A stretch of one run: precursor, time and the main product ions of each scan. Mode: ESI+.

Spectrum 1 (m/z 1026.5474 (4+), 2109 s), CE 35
789.7590(7)
825.6957(7)
853.3451(10)
881.8043(12)
882.5377(7)
923.4214(7)
932.5659(10)
938.2550(15)
939.2289(11)
964.3472(8)
965.2058(7)
968.8927(56)
988.0217(32)
989.0894(11)
990.4084(19)
991.1766(25)
992.5797(43)
996.5481(15)
997.1611(100)
998.3606(7)
1064.1024(7)
1064.8505(13)
1113.5029(11)
1114.3596(14)
1198.8718(19)
1199.7588(16)
1248.2344(8)
1353.4132(7)

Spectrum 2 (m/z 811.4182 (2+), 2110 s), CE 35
308.2544(4)
456.2625(5)
665.7598(9)
666.4950(11)
680.0588(79)
681.0312(14)
722.5975(23)
727.9579(10)
736.3173(96)
737.0068(100)
737.9247(8)
788.0527(22)
789.0389(6)
793.2317(11)
794.1177(6)
801.6579(11)
994.4838(5)
1065.4192(11)
1066.5505(8)
1164.5503(29)
1165.5468(19)
1166.5198(6)
1221.4963(12)
1222.5460(8)

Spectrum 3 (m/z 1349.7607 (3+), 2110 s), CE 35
488.9963(4)
651.9532(12)
1476.5153(16)
1641.7806(13)
1642.4430(100)
1643.8728(5)
1698.9889(6)

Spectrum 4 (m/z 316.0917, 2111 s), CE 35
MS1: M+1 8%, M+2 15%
212.1448(23)
255.0560(5)
260.9233(22)
262.3179(7)
270.0604(13)
271.2729(8)
272.3228(8)
273.1366(21)
274.8568(7)
279.3006(12)
280.2441(20)
287.9507(6)
297.2856(24)
298.3648(100)

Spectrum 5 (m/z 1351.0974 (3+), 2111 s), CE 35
652.0778(8)
765.0477(5)
1133.2891(6)
1403.2035(5)
1476.7965(12)
1477.5853(9)
1641.8767(5)
1642.8192(100)
1699.1925(8)

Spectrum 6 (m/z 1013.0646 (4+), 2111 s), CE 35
652.0514(10)
765.0713(18)
984.3560(6)
984.9609(23)
990.8223(5)
1064.3433(11)
1094.5834(5)
1095.2153(100)
1096.5840(9)
1132.8092(49)
1187.2175(16)
1198.5659(7)
1353.4006(5)

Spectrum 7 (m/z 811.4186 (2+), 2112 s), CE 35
666.0528(12)
679.8134(29)
680.5206(33)
722.6134(13)
728.1111(5)
736.5594(100)
737.4970(19)
788.0782(18)
789.1359(6)
793.2247(6)
1065.4523(8)
1066.5146(4)
1164.5377(19)
1165.4917(8)
1221.5853(7)

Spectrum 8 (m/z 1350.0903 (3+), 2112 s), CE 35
490.0631(6)
651.8291(4)
1198.3574(7)
1632.8696(7)
1633.6199(14)
1642.2386(100)
1698.2692(8)

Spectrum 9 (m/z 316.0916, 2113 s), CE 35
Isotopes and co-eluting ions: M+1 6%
208.1011(5)
217.1854(6)
226.2801(6)
231.1161(4)
242.2873(20)
252.1008(7)
261.1316(22)
263.7838(4)
270.1235(10)
272.9604(7)
273.9871(7)
274.8371(19)
280.3304(15)
287.9562(13)
289.8995(10)
297.3247(37)
298.2927(100)
299.9831(4)
300.9907(6)
307.1131(14)
308.2238(7)

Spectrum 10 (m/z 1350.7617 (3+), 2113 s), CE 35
489.0505(5)
652.0344(9)
765.0660(6)
1095.3224(4)
1199.2725(5)
1403.0568(6)
1476.5612(13)
1477.3557(6)
1641.8949(16)
1642.6356(100)
1699.3092(8)

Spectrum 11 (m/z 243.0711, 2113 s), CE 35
76.9361(7)
182.9008(5)
197.1360(5)
200.2446(13)
201.1974(15)
202.0104(47)
212.2205(6)
215.1248(10)
219.7721(10)
222.2263(42)
224.9890(73)
227.0416(6)
234.2826(16)
235.1874(100)
236.1770(6)

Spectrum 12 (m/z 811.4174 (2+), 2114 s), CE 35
665.7904(7)
666.5493(8)
679.8319(24)
680.6008(35)
722.6250(12)
728.1700(4)
736.5963(100)
737.5724(20)
787.8448(11)
788.5789(12)
793.3005(7)
801.7339(7)
1065.4758(7)
1066.4883(4)
1164.5369(16)
1165.6223(11)
1221.5739(6)
1222.5500(5)

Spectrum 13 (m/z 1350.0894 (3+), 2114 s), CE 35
489.1285(5)
652.0541(6)
765.0641(8)
1132.7371(5)
1402.9008(6)
1476.3722(15)
1477.0336(7)
1641.5648(9)
1642.2836(100)
1698.7469(9)

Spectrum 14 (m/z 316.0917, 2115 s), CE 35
115.9869(4)
161.0639(9)
199.1133(4)
212.1271(11)
252.2165(11)
261.1033(29)
262.3069(6)
270.2981(6)
272.1618(9)
273.0365(7)
274.0308(7)
275.0110(11)
284.3435(5)
297.0897(25)
298.3057(100)
300.0255(4)

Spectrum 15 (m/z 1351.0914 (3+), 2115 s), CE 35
489.0992(5)
652.0625(10)
653.1481(4)
765.0944(10)
1095.5402(5)
1133.2439(7)
1476.6342(13)
1477.4050(16)
1642.2130(45)
1643.0187(100)
1699.2545(10)
1699.9883(4)

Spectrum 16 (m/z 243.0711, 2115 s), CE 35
145.1371(7)
159.0172(6)
169.0906(7)
172.8780(12)
179.1157(4)
181.1796(5)
183.2098(6)
187.1728(9)
191.0316(6)
199.1659(23)
199.8875(5)
202.0930(69)
203.1197(4)
212.8838(12)
214.1587(5)
215.2008(9)
220.9857(16)
221.8323(18)
227.1224(24)
233.8726(25)
234.9607(100)

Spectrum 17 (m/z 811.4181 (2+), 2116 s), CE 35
666.0683(11)
666.9070(4)
679.8189(24)
680.5388(28)
722.5822(11)
736.5884(100)
737.5285(18)
788.1495(18)
789.1678(4)
793.1155(6)
801.9847(4)
1065.5043(6)
1066.4912(4)
1164.5631(17)
1165.6293(11)
1221.6213(7)
1222.5349(5)

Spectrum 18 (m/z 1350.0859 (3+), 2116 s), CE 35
488.9838(5)
652.0482(12)
765.1481(7)
1198.8062(5)
1403.1240(8)
1476.7209(22)
1641.7797(18)
1642.4921(100)
1699.0751(19)

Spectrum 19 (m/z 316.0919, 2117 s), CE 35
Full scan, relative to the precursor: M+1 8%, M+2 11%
212.2132(14)
242.2461(17)
250.2847(11)
254.1641(5)
261.0530(23)
262.3293(7)
273.0058(9)
274.0150(4)
275.1060(5)
279.3430(5)
280.2312(27)
293.8145(5)
297.1120(8)
298.2760(100)
299.0884(10)
300.9224(5)
307.1971(10)

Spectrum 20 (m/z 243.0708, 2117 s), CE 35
77.0346(8)
91.1162(4)
158.8963(5)
165.2137(5)
179.8419(4)
183.1952(9)
197.0262(12)
199.0173(7)
201.0108(15)
202.0227(50)
211.8441(6)
215.9780(4)
220.7804(11)
222.1021(13)
222.7507(8)
224.0507(7)
225.0950(50)
227.0186(5)
229.2302(6)
233.7361(14)
234.9750(100)

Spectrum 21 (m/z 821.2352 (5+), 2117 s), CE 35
661.1252(24)
670.0538(10)
690.6053(8)
709.9762(8)
713.7241(42)
714.7357(8)
749.2012(52)
750.0779(8)
755.9289(15)
756.6186(16)
791.7836(8)
806.2659(8)
850.1665(24)
906.8647(27)
938.5091(12)
942.2460(8)
987.7776(17)
988.4321(19)
989.0825(8)
991.2836(19)
1061.5482(100)
1062.5464(28)
1144.8564(10)
1145.7515(82)
1146.6587(40)
1202.5023(17)
1237.5760(9)
1238.1964(17)

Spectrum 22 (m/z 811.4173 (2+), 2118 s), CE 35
666.1588(11)
680.1733(49)
681.0551(10)
722.3827(8)
723.1066(10)
727.8171(4)
736.6008(100)
737.6255(17)
788.0893(20)
793.4548(6)
801.6989(8)
1065.4412(7)
1164.5453(16)
1165.5781(10)
1221.5667(8)

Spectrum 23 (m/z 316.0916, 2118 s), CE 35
219.2802(4)
242.2756(13)
250.3124(18)
261.1307(17)
262.3182(6)
272.2561(7)
273.2643(12)
279.1575(7)
280.3052(33)
295.0833(6)
297.2418(25)
298.3629(100)
308.3037(9)

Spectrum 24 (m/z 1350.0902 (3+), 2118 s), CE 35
652.0179(13)
765.1031(9)
1132.8650(5)
1198.6394(5)
1403.2140(8)
1476.7479(20)
1641.9347(34)
1642.5358(100)
1698.8710(9)

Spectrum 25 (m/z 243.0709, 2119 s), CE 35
76.8867(9)
139.1500(5)
197.1732(5)
202.0897(22)
222.1028(16)
222.8589(5)
225.1384(25)
227.7407(6)
235.2697(100)

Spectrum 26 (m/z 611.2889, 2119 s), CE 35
195.1133(15)
196.1764(6)
236.1069(6)
237.2265(4)
365.2526(6)
366.2617(10)
368.2604(8)
369.1983(10)
397.2311(44)
398.2573(100)
399.3774(16)
436.2016(7)
437.1526(13)
448.2552(44)
449.2260(95)
450.2063(21)
578.1852(35)
579.2202(10)
592.3264(4)
593.2763(7)

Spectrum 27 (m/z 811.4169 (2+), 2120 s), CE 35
665.7253(8)
666.5797(10)
680.1003(53)
681.0054(13)
722.6352(11)
736.6240(100)
737.4688(25)
788.0991(20)
793.1633(5)
794.0150(6)
801.8167(8)
994.4936(4)
1065.4364(6)
1066.5420(6)
1164.5300(17)
1165.5396(11)
1221.6407(9)
1222.5956(4)

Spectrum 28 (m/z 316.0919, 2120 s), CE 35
138.8419(4)
176.1942(6)
206.2335(4)
212.2695(9)
242.2597(27)
251.2786(7)
259.1621(5)
260.1265(5)
260.9618(26)
270.1362(27)
274.7755(22)
279.1253(8)
280.2013(33)
288.1385(11)
290.7785(5)
295.0760(5)
296.0616(8)
297.2632(50)
298.3544(100)
301.3014(4)
306.9837(8)

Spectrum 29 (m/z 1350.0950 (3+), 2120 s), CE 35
651.9440(10)
765.0109(5)
1095.0496(4)
1132.7717(5)
1402.9567(6)
1476.5581(24)
1641.6254(6)
1642.3899(100)
1698.8934(9)

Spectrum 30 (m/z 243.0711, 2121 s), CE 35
143.0340(4)
201.9766(38)
212.1519(9)
221.7997(25)
227.2488(10)
234.2953(36)
235.2756(100)

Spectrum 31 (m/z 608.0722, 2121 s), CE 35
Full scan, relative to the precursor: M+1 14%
350.0501(7)
352.9492(9)
363.1825(8)
367.9091(9)
395.2768(100)
396.2780(25)
427.0471(12)
441.9028(65)
516.0118(6)
561.0076(10)
575.2571(4)
575.9928(10)
577.0850(6)
590.0352(73)
591.9216(27)

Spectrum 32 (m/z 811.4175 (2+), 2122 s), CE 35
665.8997(8)
666.5099(5)
679.8450(30)
680.5587(31)
722.6926(10)
727.6937(4)
736.6268(100)
737.5560(17)
788.1096(20)
793.1522(9)
801.7116(5)
1065.5314(9)
1164.6421(17)
1165.5381(12)
1166.6238(5)
1221.5956(7)
1222.5835(5)

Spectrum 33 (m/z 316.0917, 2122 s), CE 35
123.1000(15)
133.0493(39)
159.0107(12)
160.0760(39)
221.1502(12)
222.9898(12)
225.7863(21)
226.8100(34)
233.0904(19)
250.1124(53)
251.7530(72)
258.1865(44)
259.1630(21)
260.1666(11)
261.0888(75)
264.1277(51)
269.9366(18)
273.1456(100)
274.7829(80)
279.2465(40)
286.2747(59)
287.6995(72)
294.1495(74)
299.2663(30)
300.0010(42)
301.2230(64)
307.3201(55)
308.3215(72)

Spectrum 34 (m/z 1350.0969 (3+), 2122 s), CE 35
488.9860(6)
651.9978(10)
765.0916(5)
1132.9332(5)
1476.6897(16)
1550.0804(4)
1642.3718(100)
1698.7635(10)

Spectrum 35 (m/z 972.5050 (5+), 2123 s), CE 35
595.5977(46)
601.5853(29)
638.9529(32)
707.2173(40)
809.5049(18)
901.6642(35)
939.4067(22)
955.2329(17)
1047.3134(21)
1060.1021(20)
1071.6973(18)
1105.5901(19)
1108.2299(36)
1112.6748(43)
1132.2988(61)
1133.2089(16)
1167.7561(45)
1168.5806(26)
1173.9575(16)
1224.1804(18)
1267.9539(25)
1296.4434(100)
1297.3500(30)
1369.4252(28)
1370.3141(84)
1454.1877(17)
1462.8456(72)
1463.7382(34)

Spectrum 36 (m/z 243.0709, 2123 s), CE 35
101.9703(5)
145.1883(11)
158.9879(5)
161.1657(5)
173.2112(6)
183.1361(9)
185.0018(8)
195.1006(7)
197.0811(13)
199.0233(14)
202.0909(41)
205.0785(7)
212.1617(26)
214.1104(5)
214.9840(9)
222.1379(58)
223.0805(6)
225.0953(59)
226.0111(25)
227.1339(27)
235.2003(100)
236.0552(12)

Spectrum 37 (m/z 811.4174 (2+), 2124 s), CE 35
665.8128(6)
666.5124(8)
680.0890(48)
680.9288(10)
722.6753(10)
723.6537(4)
727.7527(4)
736.5676(100)
737.4698(20)
788.0941(19)
793.2302(7)
794.0270(4)
801.7354(6)
1065.4468(7)
1066.4835(4)
1164.5094(16)
1165.4823(10)
1221.5723(7)
1222.5554(5)

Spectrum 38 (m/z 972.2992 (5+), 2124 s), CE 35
595.2620(32)
595.8911(36)
601.4711(23)
639.4442(39)
707.3958(39)
753.0997(21)
835.9808(26)
901.3586(26)
902.1823(43)
948.9881(36)
949.6860(31)
1108.5637(29)
1112.7034(44)
1131.9541(56)
1132.8300(62)
1167.8745(76)
1168.6165(50)
1183.8333(22)
1197.1907(34)
1224.1833(22)
1296.1616(68)
1296.7832(100)
1297.4501(54)
1369.9525(94)
1370.9950(39)
1462.6451(62)
1463.4181(62)
1464.3114(27)

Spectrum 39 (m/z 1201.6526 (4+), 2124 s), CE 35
504.5357(44)
544.4382(54)
603.1226(55)
810.4116(47)
812.5626(51)
865.1549(33)
908.7762(40)
958.4659(56)
1004.3318(91)
1022.3000(97)
1042.8975(45)
1046.9260(41)
1117.0393(33)
1134.2137(68)
1183.7449(100)
1188.5681(39)
1239.4128(39)
1255.3799(54)
1256.2494(43)
1342.9200(37)
1346.7839(41)
1387.9095(62)
1403.8302(73)
1416.7365(37)
1547.1088(42)
1574.5811(38)
1734.7258(37)
1768.0907(55)

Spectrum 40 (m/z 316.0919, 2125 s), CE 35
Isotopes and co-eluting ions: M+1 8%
132.8860(9)
147.1537(5)
155.1103(5)
199.0562(8)
224.0423(5)
233.2462(8)
238.0865(8)
242.2556(20)
254.2490(14)
255.1400(5)
256.0898(9)
257.9045(5)
260.9284(100)
268.2306(7)
271.9550(11)
273.1390(48)
274.0929(6)
274.9732(23)
279.2672(28)
280.2206(34)
288.1838(28)
292.7863(14)
296.0771(10)
297.2380(52)
301.1711(12)
304.2774(5)
306.8016(5)
313.7027(10)

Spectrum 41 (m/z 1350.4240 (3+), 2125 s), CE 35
652.1591(9)
765.1777(7)
1095.2062(4)
1132.5774(5)
1403.1759(7)
1476.2555(9)
1477.0079(8)
1642.3927(100)

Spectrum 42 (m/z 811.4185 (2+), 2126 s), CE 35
308.2952(4)
666.0739(18)
679.7980(29)
680.4213(19)
681.1452(6)
722.6844(14)
727.7529(4)
736.5969(100)
737.5264(21)
788.0985(18)
793.5084(5)
801.7366(7)
994.3996(5)
1065.5125(10)
1164.5417(14)
1165.5060(11)
1166.6267(5)
1221.5549(8)
1222.5273(5)

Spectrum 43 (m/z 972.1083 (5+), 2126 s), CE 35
595.3813(32)
601.4821(38)
636.9609(26)
639.0237(57)
655.0093(26)
707.2375(33)
876.8914(22)
902.1029(35)
949.1519(35)
1054.6770(31)
1060.3486(24)
1108.2310(31)
1112.8027(50)
1132.2034(100)
1133.2377(30)
1167.2743(22)
1168.2500(63)
1183.9510(32)
1197.7666(21)
1296.0035(84)
1296.7665(82)
1297.3918(44)
1369.5048(40)
1370.1451(62)
1370.9312(42)
1462.5054(37)
1463.3041(74)
1464.1907(30)

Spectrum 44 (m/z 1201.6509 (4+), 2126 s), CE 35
646.0787(12)
893.1307(23)
901.5674(13)
967.8959(21)
992.7926(25)
1040.4572(26)
1043.3574(19)
1069.6328(15)
1097.3247(20)
1105.3853(27)
1187.5802(12)
1247.6101(22)
1249.7998(44)
1255.5601(100)
1256.4443(19)
1314.3169(23)
1326.3369(20)
1381.8246(13)
1387.3842(22)
1437.4066(13)
1465.3903(18)
1531.2625(15)
1548.9681(13)
1571.0599(18)
1675.2103(12)
1748.2538(18)
1748.9095(13)
1883.1737(19)

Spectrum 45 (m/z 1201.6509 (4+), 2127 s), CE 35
526.8345(59)
870.6432(63)
967.1338(14)
1038.8831(15)
1039.5779(17)
1049.4586(21)
1080.5588(87)
1116.6699(36)
1155.4763(10)
1183.7810(11)
1233.8213(100)
1254.6044(79)
1277.8677(25)
1386.4292(46)
1427.7146(93)
1509.3822(26)
1715.3997(57)
1983.3116(20)

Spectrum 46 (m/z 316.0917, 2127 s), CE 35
161.1223(12)
174.8777(21)
177.1327(23)
203.0986(35)
212.1999(16)
224.1926(14)
239.1829(14)
248.2338(10)
250.2269(18)
253.0423(10)
256.2552(16)
260.9401(70)
270.2803(18)
271.3146(12)
272.1798(11)
272.9611(55)
275.0557(15)
278.9557(9)
279.8103(17)
288.1705(31)
289.8169(22)
294.0713(21)
295.0948(11)
297.2081(100)
299.9492(23)
300.7637(23)
304.2523(29)
307.7491(16)

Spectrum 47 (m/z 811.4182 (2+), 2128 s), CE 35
456.3090(5)
666.1019(23)
667.1834(4)
680.1028(73)
681.0702(15)
722.4360(14)
723.1672(10)
727.6909(7)
736.2905(89)
737.0466(100)
737.9279(5)
788.0349(25)
789.1502(6)
793.1400(11)
793.9897(9)
801.7880(10)
994.4341(5)
1065.4824(12)
1066.4907(6)
1164.5244(30)
1165.5120(16)
1166.5215(5)
1221.5380(13)
1222.5641(8)
1223.5283(5)

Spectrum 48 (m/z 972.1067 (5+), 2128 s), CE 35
595.4028(47)
601.7593(28)
639.1033(51)
654.8369(35)
707.1683(50)
753.1606(34)
835.7185(26)
901.5914(52)
949.2701(53)
950.2258(26)
1108.2261(43)
1108.9592(32)
1112.7476(46)
1113.4709(31)
1132.4473(70)
1167.3606(62)
1168.3796(56)
1184.0762(42)
1196.8721(36)
1197.6105(28)
1268.3232(27)
1295.9855(74)
1296.6202(83)
1297.2709(65)
1369.9685(100)
1370.8202(34)
1462.7699(93)
1463.7574(72)

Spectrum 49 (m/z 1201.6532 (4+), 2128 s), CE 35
679.9695(20)
762.3264(17)
950.0441(14)
953.7363(50)
996.6382(17)
1011.1896(14)
1023.1641(19)
1120.2161(15)
1161.0010(38)
1161.9838(14)
1165.9941(16)
1169.3704(30)
1181.0667(17)
1185.7996(43)
1229.6870(24)
1309.6771(27)
1387.9562(22)
1404.2721(38)
1416.7927(16)
1436.0469(100)
1465.6981(47)
1563.8395(15)
1585.9636(16)
1593.4274(26)
1594.1064(14)
1640.2694(20)
1749.7701(37)
1889.4768(23)

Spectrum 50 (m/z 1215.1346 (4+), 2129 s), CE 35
637.1671(14)
645.8497(13)
1124.7009(12)
1132.5237(15)
1133.7018(16)
1166.8640(11)
1183.3689(19)
1184.0706(14)
1273.2511(12)
1295.7390(25)
1296.6599(14)
1308.6663(18)
1360.7189(21)
1367.2646(10)
1369.6083(16)
1405.2020(10)
1462.5881(100)
1463.4559(39)
1477.2513(10)
1483.5291(20)
1510.4233(10)
1519.3331(26)
1561.1710(12)
1569.8075(15)
1620.4197(18)
1765.8341(22)
1774.7611(87)
1775.5907(54)

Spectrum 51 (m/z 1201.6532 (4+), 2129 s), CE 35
544.2703(15)
591.6635(20)
673.5181(13)
722.3869(11)
771.9470(23)
777.5030(17)
786.3506(24)
1013.2234(39)
1053.3634(20)
1067.0983(27)
1086.1595(54)
1120.7556(25)
1148.2900(10)
1156.3550(6)
1156.9844(16)
1171.4493(100)
1173.5574(24)
1175.1298(41)
1183.6830(29)
1186.7012(30)
1248.5247(22)
1352.7990(26)
1620.5748(62)
1632.2306(26)
1708.8002(49)
1735.9524(40)

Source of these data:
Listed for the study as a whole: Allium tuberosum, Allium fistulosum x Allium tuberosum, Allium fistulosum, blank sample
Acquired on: LTQ-FT (Thermo Fisher Scientific)
Run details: cultivar: Nissatonegi; organism: Allium fistulosum; tissue: leaf
Title: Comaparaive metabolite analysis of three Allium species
